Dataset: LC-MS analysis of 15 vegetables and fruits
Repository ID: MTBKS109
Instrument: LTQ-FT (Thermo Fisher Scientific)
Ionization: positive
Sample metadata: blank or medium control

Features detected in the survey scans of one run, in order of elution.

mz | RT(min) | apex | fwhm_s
736.423 | 90.65 | 4.4e3 | 14
283.282 | 90.65 | 3.8e3 | 14
502.116 | 90.65 | 3.7e3 | 16
441.864 | 90.65 | 3.7e3 | 14
804.265 | 90.65 | 3.2e3 | 97
480.286 | 90.69 | 6.0e3 | 32
512.273 | 90.73 | 4.9e3 | 79
526.032 | 90.76 | 6.5e3 | 18
532.582 | 90.76 | 4.4e3 | 108
613.722 | 90.80 | 7.3e3 | 9
526.049 | 90.80 | 7.2e3 | 9
690.435 | 90.80 | 6.2e3 | 9
391.284 | 90.80 | 5.1e3 | 23
736.462 | 90.80 | 4.2e3 | 9
409.153 | 90.80 | 3.3e3 | 9
581.419 | 90.84 | 7.0e3 | 9
552.348 | 90.84 | 6.1e3 | 9
480.305 | 90.84 | 5.0e3 | 9
384.347 | 90.84 | 4.5e3 | 45
502.136 | 90.84 | 3.1e3 | 9
649.806 | 90.88 | 8.1e3 | 20
324.207 | 90.88 | 7.4e3 | 43
690.418 | 90.88 | 7.3e3 | 25
1380.786 | 90.88 | 5.3e3 | 32
736.444 | 90.88 | 4.8e3 | 20
789.045 | 90.88 | 3.3e3 | 18
338.342 | 90.91 | 7.3e3 | 18
441.877 | 90.91 | 5.4e3 | 13
502.128 | 90.91 | 5.2e3 | 16
409.143 | 90.91 | 4.8e3 | 43
354.319 | 90.91 | 4.7e3 | 59
380.929 | 90.91 | 4.4e3 | 18
776.202 | 90.95 | 7.9e3 | 239
359.261 | 90.95 | 6.7e3 | 153
690.403 | 90.95 | 6.1e3 | 11
736.428 | 90.95 | 5.2e3 | 11
649.785 | 90.99 | 5.8e3 | 18
1380.727 | 90.99 | 4.0e3 | 20
380.919 | 90.99 | 3.8e3 | 32
329.287 | 91.03 | 5.1e3 | 29
428.337 | 91.03 | 4.3e3 | 32
581.383 | 91.06 | 8.2e3 | 20
546.488 | 91.06 | 6.9e3 | 25
690.390 | 91.06 | 5.9e3 | 14
283.263 | 91.06 | 3.8e3 | 25
380.912 | 91.06 | 3.6e3 | 11
793.245 | 91.10 | 5.9e3 | 104
283.282 | 91.10 | 5.0e3 | 16
519.139 | 91.10 | 4.9e3 | 142
426.288 | 91.10 | 4.1e3 | 47
249.206 | 91.14 | 5.6e3 | 164
736.435 | 91.14 | 5.3e3 | 27
354.319 | 91.14 | 5.2e3 | 27
789.034 | 91.14 | 4.5e3 | 50
502.120 | 91.14 | 4.5e3 | 38
409.136 | 91.14 | 4.1e3 | 9
849.723 | 91.14 | 4.1e3 | 27
512.273 | 91.18 | 4.6e3 | 32
441.868 | 91.22 | 5.1e3 | 50
1104.631 | 91.22 | 4.9e3 | 41
781.223 | 91.22 | 3.6e3 | 81
459.356 | 91.29 | 3.4e3 | 13
380.922 | 91.29 | 3.3e3 | 16
480.290 | 91.33 | 6.4e3 | 25
409.137 | 91.33 | 3.6e3 | 18
342.254 | 91.33 | 3.6e3 | 54
381.243 | 91.33 | 3.5e3 | 22
649.799 | 91.36 | 8.2e3 | 22
297.242 | 91.36 | 6.9e3 | 13
690.410 | 91.36 | 6.9e3 | 27
552.333 | 91.36 | 6.8e3 | 27
589.465 | 91.36 | 6.4e3 | 22
744.192 | 91.36 | 4.6e3 | 133
458.278 | 91.36 | 3.7e3 | 70
384.347 | 91.40 | 3.4e3 | 32
277.180 | 91.40 | 3.2e3 | 20
371.101 | 91.44 | 5.5e3 | 110
512.272 | 91.44 | 5.0e3 | 14
428.338 | 91.44 | 4.5e3 | 54
279.232 | 91.44 | 3.4e3 | 34
445.120 | 91.48 | 4.5e3 | 102
789.051 | 91.48 | 3.9e3 | 36
581.428 | 91.51 | 8.2e3 | 14
690.438 | 91.51 | 7.3e3 | 25
649.829 | 91.51 | 7.2e3 | 14
552.358 | 91.51 | 7.1e3 | 14
480.313 | 91.51 | 6.5e3 | 11
736.470 | 91.51 | 5.4e3 | 11
440.268 | 91.51 | 4.6e3 | 86
426.288 | 91.51 | 4.3e3 | 25
323.240 | 91.51 | 3.3e3 | 38
1104.677 | 91.55 | 4.4e3 | 16
391.284 | 91.55 | 3.9e3 | 50
778.199 | 91.55 | 3.2e3 | 144
552.339 | 91.59 | 7.3e3 | 18
480.297 | 91.59 | 6.4e3 | 14
441.874 | 91.59 | 4.4e3 | 7
781.227 | 91.59 | 3.4e3 | 113
480.285 | 91.63 | 5.2e3 | 11
409.150 | 91.70 | 4.8e3 | 18
